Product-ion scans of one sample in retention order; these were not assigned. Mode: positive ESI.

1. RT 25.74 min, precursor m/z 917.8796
268.3014, 53 / 338.3072, 102 / 367.3337, 999 / 605.6014, 417 / 618.5966, 20 / 917.8804, 297

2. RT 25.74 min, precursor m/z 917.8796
605.8790, 999 / 618.6076, 26 / 899.8580, 164

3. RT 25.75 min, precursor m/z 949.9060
268.3016, 74 / 338.3074, 163 / 399.3604, 999 / 605.6017, 720 / 949.9075, 38

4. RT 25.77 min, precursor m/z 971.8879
634.6338, 26 / 840.9510, 52 / 895.9738, 42 / 939.9815, 999 / 940.9521, 428 / 953.9783, 41 / 954.9921, 23

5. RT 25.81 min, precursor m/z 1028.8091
504.4114, 88 / 746.5054, 83 / 764.6851, 195 / 772.6458, 54 / 854.6144, 177 / 888.5982, 79 / 912.7794, 54 / 946.8182, 159 / 968.6436, 98 / 969.9556, 119 / 970.7771, 63 / 982.9247, 71 / 995.8881, 184 / 996.8361, 201 / 998.9033, 71 / 1010.2322, 257 / 1011.0278, 116 / 1028.8136, 999

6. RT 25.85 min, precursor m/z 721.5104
184.0641, 999 / 185.0456, 109 / 338.3518, 133 / 366.2383, 100 / 397.3466, 862 / 437.0577, 132 / 465.2313, 191 / 581.5230, 218 / 597.4839, 214 / 639.5712, 95 / 653.0575, 89 / 660.9135, 92 / 661.5958, 181 / 663.6152, 90 / 684.9634, 110 / 702.6605, 142 / 703.5489, 622 / 704.6500, 257

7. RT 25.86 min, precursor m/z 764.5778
184.2005, 44 / 268.3054, 138 / 380.3280, 33 / 447.5095, 41 / 463.2502, 34 / 480.4976, 47 / 497.4932, 523 / 547.5334, 40 / 607.5645, 34 / 623.5056, 133 / 640.8034, 45 / 663.4697, 92 / 705.7092, 96 / 706.5746, 36 / 729.6841, 36 / 745.5176, 363 / 746.5428, 999 / 748.5392, 54

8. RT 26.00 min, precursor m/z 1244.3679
825.5947, 261 / 854.1551, 153 / 896.8441, 999 / 897.7189, 381 / 922.9168, 115 / 923.9417, 112 / 924.9713, 208 / 943.5215, 156 / 962.6652, 123 / 968.9058, 204 / 978.5417, 157 / 1101.1160, 126 / 1112.9591, 160 / 1185.3018, 347 / 1185.9030, 276 / 1209.0188, 112 / 1213.1902, 275 / 1228.0903, 765

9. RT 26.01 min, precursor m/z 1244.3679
837.7557, 208 / 863.8315, 250 / 864.8433, 189 / 896.8543, 367 / 905.5826, 349 / 923.0601, 478 / 923.9559, 362 / 937.6397, 272 / 1104.1495, 171 / 1154.9292, 158 / 1162.9128, 193 / 1184.1646, 277 / 1184.9999, 208 / 1187.0385, 286 / 1198.1643, 194 / 1214.5194, 168 / 1226.1991, 999 / 1226.9850, 338

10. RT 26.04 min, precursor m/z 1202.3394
149.0459, 666 / 167.0562, 368 / 221.0858, 729 / 225.0440, 807 / 239.0968, 623 / 240.0984, 147 / 281.0526, 356 / 285.0114, 501 / 299.0633, 999 / 300.0657, 357 / 341.0183, 333 / 344.9789, 190 / 355.0717, 839 / 356.0749, 281 / 359.0306, 883 / 360.0289, 370 / 400.9850, 154 / 415.0402, 203

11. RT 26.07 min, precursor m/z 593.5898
127.1237, 172 / 141.1112, 287 / 155.1695, 359 / 169.0688, 357 / 183.1234, 298 / 225.1975, 538 / 239.2228, 225 / 263.2684, 483 / 281.2610, 999 / 297.2287, 235 / 309.2195, 865 / 310.3781, 183 / 319.3856, 203 / 325.3159, 159 / 327.3505, 244 / 337.3721, 363 / 353.2748, 446 / 575.5711, 314

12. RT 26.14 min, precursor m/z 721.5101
184.0183, 999 / 185.1207, 188 / 397.3026, 496 / 437.2914, 207 / 465.4412, 152 / 467.6867, 122 / 491.4456, 187 / 492.4031, 221 / 595.4345, 520 / 597.5468, 588 / 623.5408, 132 / 636.5780, 168 / 661.4699, 372 / 663.5744, 341 / 678.6260, 141 / 703.0121, 335 / 703.7629, 390 / 704.6684, 246

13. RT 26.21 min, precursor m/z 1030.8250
504.3693, 262 / 701.5352, 85 / 748.5792, 161 / 766.6404, 694 / 847.7729, 201 / 948.7649, 999 / 962.8045, 269 / 969.8909, 81 / 970.7017, 271 / 971.8232, 263 / 972.8090, 323 / 980.8133, 58 / 984.2066, 98 / 988.6915, 103 / 1000.9045, 81 / 1012.0787, 94 / 1012.9044, 164 / 1013.6211, 228

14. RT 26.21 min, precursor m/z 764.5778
184.1196, 24 / 465.3920, 664 / 465.9998, 20 / 467.4666, 79 / 491.4058, 103 / 493.4271, 999 / 495.5065, 69 / 497.5316, 60 / 519.4431, 345 / 521.4561, 572 / 547.4989, 343 / 549.5314, 133 / 575.5284, 323 / 603.5522, 131 / 729.6912, 27 / 745.6094, 110 / 746.5953, 243 / 747.6735, 291

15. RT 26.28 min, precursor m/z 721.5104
94.9432, 70 / 110.9658, 54 / 160.9477, 55 / 170.1591, 61 / 184.0745, 999 / 185.0777, 133 / 211.8483, 72 / 212.1145, 69 / 267.7255, 75 / 293.2624, 71 / 299.7191, 60 / 351.1017, 60 / 421.9276, 67 / 526.8391, 62 / 550.9976, 102 / 575.9873, 60 / 611.9709, 69 / 634.7965, 66

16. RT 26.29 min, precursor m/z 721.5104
184.0163, 968 / 364.4079, 181 / 366.3711, 373 / 397.3254, 509 / 437.3063, 274 / 463.4783, 159 / 580.7976, 162 / 595.3019, 999 / 597.6172, 214 / 639.5353, 260 / 661.3751, 313 / 663.4095, 886 / 675.4503, 205 / 685.6365, 152 / 689.8386, 164 / 702.4192, 389 / 703.6395, 756 / 704.5261, 203

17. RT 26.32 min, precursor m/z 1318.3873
1039.7664, 340 / 1041.8480, 999 / 1148.7900, 526 / 1186.2565, 742 / 1233.0414, 373 / 1244.3888, 996 / 1268.9900, 287 / 1282.1454, 842 / 1286.3832, 148 / 1300.1906, 634

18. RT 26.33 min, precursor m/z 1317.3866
674.3319, 118 / 686.3359, 184 / 901.4715, 91 / 982.7672, 39 / 1016.8879, 52 / 1034.9211, 87 / 1035.5255, 61 / 1061.1853, 34 / 1089.9386, 72 / 1157.6609, 227 / 1178.1205, 103 / 1259.5669, 142 / 1271.8691, 57 / 1273.4965, 167 / 1280.9657, 134 / 1287.6873, 139 / 1299.1096, 999 / 1300.0494, 57

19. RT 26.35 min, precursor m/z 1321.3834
521.4546, 763 / 549.6560, 424 / 664.4212, 999 / 682.5588, 327 / 1040.0435, 258 / 1262.2800, 647 / 1278.1283, 602 / 1285.3936, 523 / 1302.7993, 962

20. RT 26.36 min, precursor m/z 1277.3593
281.0161, 383 / 282.0568, 202 / 341.0493, 459 / 341.9546, 217 / 342.9775, 122 / 354.9725, 999 / 356.1072, 314 / 357.0716, 297 / 429.0906, 417 / 430.0745, 386 / 431.1255, 327 / 503.0524, 304 / 504.0105, 172 / 505.1766, 170 / 912.8043, 67 / 946.9803, 70 / 1217.9827, 67 / 1244.6954, 70

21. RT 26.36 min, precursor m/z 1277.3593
266.9821, 124 / 281.0674, 678 / 324.9921, 212 / 325.9507, 97 / 326.9581, 232 / 341.0183, 551 / 341.9325, 98 / 355.0309, 995 / 355.9779, 622 / 429.0585, 996 / 430.0462, 632 / 503.0320, 999 / 503.9730, 376 / 797.8821, 139 / 1195.7748, 125 / 1218.8439, 152 / 1223.9182, 162 / 1260.1117, 116

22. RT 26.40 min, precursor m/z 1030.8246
470.3663, 107 / 504.4345, 183 / 522.4022, 112 / 552.3729, 222 / 766.4249, 222 / 778.4020, 170 / 886.8687, 121 / 888.5585, 104 / 935.5416, 138 / 948.8088, 342 / 962.7389, 999 / 970.5810, 288 / 971.8649, 210 / 972.8538, 145 / 988.7659, 109 / 1000.8276, 146 / 1012.4971, 312 / 1013.4482, 367

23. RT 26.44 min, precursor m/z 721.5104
184.0528, 999 / 366.3494, 212 / 397.2872, 346 / 437.3832, 175 / 576.5437, 154 / 579.7109, 155 / 581.5394, 326 / 595.4219, 177 / 597.5042, 173 / 623.5690, 208 / 636.2531, 225 / 653.2489, 369 / 660.8199, 235 / 663.1141, 464 / 677.4503, 200 / 700.4972, 158 / 702.7031, 696 / 703.6572, 487

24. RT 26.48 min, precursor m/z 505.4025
197.1571, 177 / 209.0788, 131 / 252.2612, 128 / 252.9885, 674 / 283.1946, 172 / 329.2360, 205 / 335.3359, 131 / 370.3789, 174 / 389.2819, 130 / 407.4854, 147 / 423.1273, 316 / 437.2111, 359 / 445.2734, 382 / 447.4090, 302 / 486.4758, 277 / 487.4179, 999 / 488.2914, 278 / 496.8050, 160

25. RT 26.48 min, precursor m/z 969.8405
107.0198, 47 / 110.9715, 49 / 145.0458, 41 / 153.1521, 45 / 184.0744, 999 / 206.9950, 48 / 224.9715, 72 / 291.8575, 47 / 311.7368, 51 / 377.7767, 47 / 408.2785, 45 / 498.3896, 52 / 515.3133, 59 / 625.3886, 49 / 655.0961, 51 / 892.7449, 72 / 924.6417, 51

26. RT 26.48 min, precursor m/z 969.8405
624.5687, 25 / 685.5143, 440 / 687.6288, 17 / 713.7086, 35 / 845.6620, 15 / 887.7308, 37 / 901.6870, 26 / 907.6635, 16 / 909.6710, 78 / 910.5513, 28 / 911.7668, 73 / 913.8301, 15 / 923.7490, 14 / 937.9237, 14 / 951.3362, 37 / 952.0234, 47 / 952.9135, 21 / 969.8307, 999

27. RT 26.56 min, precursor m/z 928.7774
478.4613, 99 / 496.4673, 68 / 616.5024, 73 / 617.7009, 146 / 627.6523, 101 / 642.8171, 75 / 643.6877, 165 / 644.7344, 101 / 645.6738, 144 / 655.6827, 93 / 671.9207, 69 / 672.6573, 197 / 690.6073, 164 / 868.7938, 90 / 870.7977, 62 / 909.7640, 65 / 910.7086, 999 / 911.8285, 291

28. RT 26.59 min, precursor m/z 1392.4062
1141.1979, 190 / 1247.1094, 219 / 1260.8243, 188 / 1335.3271, 406 / 1349.5482, 101 / 1351.3320, 183 / 1361.5542, 208 / 1375.0132, 999 / 1376.0436, 65

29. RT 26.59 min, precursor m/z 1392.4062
841.7450, 849 / 1012.7950, 97 / 1114.2257, 674 / 1178.0325, 957 / 1239.2721, 545 / 1343.6554, 439 / 1344.8816, 612 / 1346.3737, 506 / 1370.3711, 252 / 1372.0970, 382 / 1374.0184, 999 / 1375.0818, 256

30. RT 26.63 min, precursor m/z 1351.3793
340.9987, 61 / 1283.5496, 59 / 1292.0997, 999 / 1304.1007, 65 / 1304.9080, 405 / 1307.4924, 291 / 1321.9813, 90 / 1328.2019, 85 / 1333.8997, 177

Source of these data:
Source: Homo sapiens
Acquired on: LTQ Orbitrap Velos
Material: cells
Strain: HEK293T
Treatment: viral protein orf7a plasmid
Time: 48 h
Dataset: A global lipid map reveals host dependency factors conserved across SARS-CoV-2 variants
